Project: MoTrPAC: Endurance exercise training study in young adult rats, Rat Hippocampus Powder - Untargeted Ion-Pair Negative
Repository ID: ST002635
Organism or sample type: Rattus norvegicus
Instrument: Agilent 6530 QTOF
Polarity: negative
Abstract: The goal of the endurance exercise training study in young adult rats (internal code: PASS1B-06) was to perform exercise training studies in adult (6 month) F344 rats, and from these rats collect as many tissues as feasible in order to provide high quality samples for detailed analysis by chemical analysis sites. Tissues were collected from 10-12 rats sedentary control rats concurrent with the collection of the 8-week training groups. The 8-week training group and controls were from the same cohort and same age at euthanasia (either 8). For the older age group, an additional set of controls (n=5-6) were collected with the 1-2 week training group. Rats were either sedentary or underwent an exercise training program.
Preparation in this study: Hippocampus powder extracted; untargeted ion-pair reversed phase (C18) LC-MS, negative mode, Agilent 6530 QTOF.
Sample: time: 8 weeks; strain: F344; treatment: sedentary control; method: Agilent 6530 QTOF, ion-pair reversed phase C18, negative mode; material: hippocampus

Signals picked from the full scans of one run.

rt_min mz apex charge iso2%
16.29 1059.159 1.9e3 1 -
16.29 804.628 1.5e3 - -
16.29 1144.134 1.5e3 - -
16.31 974.178 2.2e3 - -
16.31 984.993 1.2e3 - -
16.31 435.287 1.1e3 - -
16.31 269.247 1.0e3 - -
16.31 669.453 9.0e2 - -
16.34 566.382 1.0e3 - -
16.36 629.448 1.3e3 - -
16.36 821.035 1.0e3 - -
16.37 444.316 3.3e3 1 -
16.37 492.320 1.8e3 - -
16.39 1122.996 1.8e3 - -
16.39 1049.014 8.9e2 2 -
16.41 569.359 1.3e3 - -
16.41 869.568 1.1e3 - -
16.41 399.321 1.1e3 - -
16.42 886.567 9.9e2 1 104
16.44 467.287 9.7e2 - -
16.44 1168.697 8.9e2 - -
16.46 822.609 3.0e3 - -
16.46 443.248 1.3e3 - -
16.46 490.333 1.2e3 - -
16.46 929.112 1.1e3 - -
16.46 913.581 1.0e3 1 -
16.46 919.021 9.2e2 - -
16.47 910.996 9.0e2 - -
16.47 870.567 8.9e2 - -
16.49 861.504 2.4e3 1 -
16.49 554.298 9.5e2 - -
16.49 307.265 9.4e2 - -
16.51 269.249 1.4e3 - -
16.51 580.345 1.1e3 - -
16.52 1094.016 1.8e3 2 -
16.52 1084.525 1.1e3 - -
16.54 1073.009 4.1e3 2 -
16.54 1083.025 2.7e3 2 -
16.54 1157.989 1.4e3 2 -
16.54 1020.503 9.1e2 - -
16.56 1115.503 2.2e3 2 -
16.56 763.582 8.9e2 - -
16.57 870.562 1.2e3 - -
16.57 748.483 1.0e3 - -
16.57 935.541 9.7e2 - -
16.57 1136.503 9.1e2 2 -
16.59 527.310 1.0e3 - -
16.59 1077.500 9.1e2 - -
16.61 991.522 1.3e3 - -
16.61 130.944 1.0e3 - -
16.62 231.944 1.7e3 - -
16.64 459.330 1.6e3 - -
16.64 572.311 1.0e3 - -
16.64 904.558 9.9e2 - -
16.64 826.493 9.0e2 - -
16.66 143.992 1.3e3 - -
16.67 1077.145 9.1e2 - -
16.69 963.488 1.4e3 - -
16.69 820.605 1.2e3 - -
16.69 992.520 1.0e3 - -
16.71 878.559 1.5e3 - -
16.71 1049.474 9.0e2 1 -
16.72 759.572 1.2e3 - -
16.74 417.322 2.2e3 - -
16.74 907.540 2.0e3 1 -
16.74 846.549 1.3e3 - -
16.74 651.405 1.1e3 - -
16.74 481.122 9.0e2 - -
16.76 762.536 1.8e3 - -
16.76 820.592 1.3e3 - -
16.76 851.532 1.1e3 - -
16.76 891.535 1.0e3 - -
16.76 887.578 1.0e3 - -
16.76 965.502 9.3e2 - -
16.77 415.323 1.2e3 - -
16.77 871.584 1.2e3 - -
16.79 544.282 2.3e3 - -
16.81 880.524 1.8e3 - -
16.81 112.985 1.1e3 - -
16.81 935.513 1.0e3 - -
16.81 590.392 9.1e2 - -
16.82 458.333 2.5e3 - -
16.82 933.542 9.1e2 - -
16.82 810.500 9.0e2 - -
16.82 551.032 8.9e2 - -
16.84 387.026 1.0e3 - -
16.84 669.450 9.5e2 - -
16.86 638.984 9.2e2 - -
16.87 816.575 1.0e3 - -
16.87 545.283 9.2e2 - -
16.89 768.523 1.7e3 - -
16.89 1083.026 1.5e3 2 -
16.89 820.604 1.5e3 - -
16.89 1022.457 9.3e2 - -
16.91 653.596 1.1e3 1 -
16.91 848.523 1.1e3 - -
16.91 595.994 1.1e3 - -
16.92 494.332 1.4e3 - -
16.92 864.595 1.3e3 - -
16.92 484.277 1.3e3 - -
16.92 903.467 1.2e3 1 -
16.92 706.555 1.2e3 - -
16.92 763.542 1.1e3 - -
16.94 898.622 1.0e3 - -
16.94 1013.507 9.0e2 - -
16.94 1054.229 8.9e2 - -
16.96 850.536 1.8e3 - -
16.96 613.384 1.5e3 - -
16.96 817.578 1.4e3 - -
16.96 610.409 9.1e2 - -
16.97 1018.010 2.7e3 2 -
16.97 803.607 1.3e3 - -
16.97 636.425 1.2e3 - -
16.97 1076.498 1.1e3 - -
16.97 1161.475 8.9e2 - -
16.99 1048.510 9.7e2 - -
17.02 954.902 3.3e3 - -
17.02 613.559 3.0e3 1 -
17.02 510.255 2.2e3 1 -
17.02 614.251 1.9e3 - -
17.02 639.399 1.7e3 1 -
17.02 1104.467 1.4e3 - -
17.02 426.279 1.4e3 - -
17.02 873.778 1.3e3 1 -
17.02 359.296 1.2e3 - -
17.02 733.541 1.0e3 - -
17.02 841.477 9.9e2 - -
17.02 561.485 9.3e2 - -
17.04 1011.858 3.5e3 1 62
17.04 529.274 3.4e3 1 -
17.04 895.769 2.5e3 1 -
17.04 649.526 2.4e3 - -
17.04 756.498 2.3e3 1 -
17.04 650.528 1.9e3 - -
17.04 428.252 1.8e3 - -
17.04 465.175 1.6e3 - -
17.04 494.329 1.5e3 - -
17.04 753.523 1.5e3 - -
17.04 1014.810 1.4e3 - -
17.04 754.522 1.2e3 - -
17.04 985.833 1.1e3 1 -
17.04 889.521 1.1e3 - -
17.04 431.226 1.1e3 - -
17.04 759.474 1.0e3 - -
17.04 702.205 9.0e2 - -
17.04 778.589 8.9e2 - -
17.06 535.222 2.8e3 - -
17.06 652.503 2.0e3 - -
17.06 617.226 1.7e3 - -
17.06 620.201 1.6e3 - -
17.07 425.276 2.4e3 - -
17.07 507.280 1.6e3 - -
17.07 743.640 1.3e3 - -
17.09 1029.875 3.1e3 1 42
17.09 937.480 1.4e3 2 -
17.09 429.253 8.8e2 - -
17.11 572.312 1.2e3 - -
17.11 750.549 1.0e3 - -
17.11 669.449 9.6e2 - -
17.12 947.968 1.7e3 2 -
17.12 958.967 1.6e3 1 -
17.12 957.475 1.1e3 2 -
17.14 615.535 2.0e3 - -
17.14 820.607 1.6e3 - -
17.14 391.285 1.4e3 - -
17.14 1116.026 1.1e3 - -
17.14 593.554 1.1e3 - -
17.14 748.613 9.8e2 - -
17.16 564.345 3.0e3 1 -
17.16 977.913 1.5e3 1 -
17.16 1181.002 9.9e2 - -
17.16 925.859 8.9e2 - -
17.19 1159.000 3.1e3 2 -
17.19 1137.515 2.1e3 2 -
17.19 1105.037 1.8e3 2 -
17.19 763.535 1.5e3 - -
17.19 763.587 1.2e3 - -
17.19 882.519 1.1e3 - -
17.21 819.592 3.5e3 - -
17.21 957.624 1.8e3 - -
17.21 959.619 1.3e3 - -
17.21 633.037 1.0e3 - -
17.21 854.577 9.6e2 - -
17.21 1180.001 9.1e2 2 -
17.22 446.331 3.9e3 1 -
17.22 825.601 1.4e3 - -
17.22 917.540 1.0e3 - -
17.22 863.602 9.8e2 - -
17.22 898.611 9.8e2 - -
17.22 618.299 9.8e2 - -
17.24 409.312 2.6e3 - -
17.24 879.603 9.0e2 - -
17.26 859.553 1.7e3 - -
17.26 641.959 8.9e2 - -
17.27 863.611 1.6e3 - -
17.27 410.314 1.3e3 - -
17.29 850.559 1.7e3 - -
17.29 935.517 1.2e3 - -
17.29 931.533 9.4e2 - -
17.31 847.564 1.4e3 - -
17.31 838.603 1.1e3 - -
17.31 834.648 1.1e3 1 -
17.31 879.657 9.1e2 - -
17.31 748.603 9.0e2 - -
17.32 340.211 1.2e3 - -
17.32 954.577 1.0e3 - -
17.32 858.554 9.6e2 - -
17.34 734.620 1.6e3 - -
17.34 910.646 1.1e3 - -
17.36 838.557 1.5e3 - -
17.36 865.496 1.4e3 - -
17.37 143.991 1.7e3 - -
17.37 759.572 1.5e3 - -
17.37 929.533 1.3e3 - -
17.39 780.571 1.7e3 - -
17.41 427.324 2.0e3 1 -
17.44 847.569 1.8e3 - -
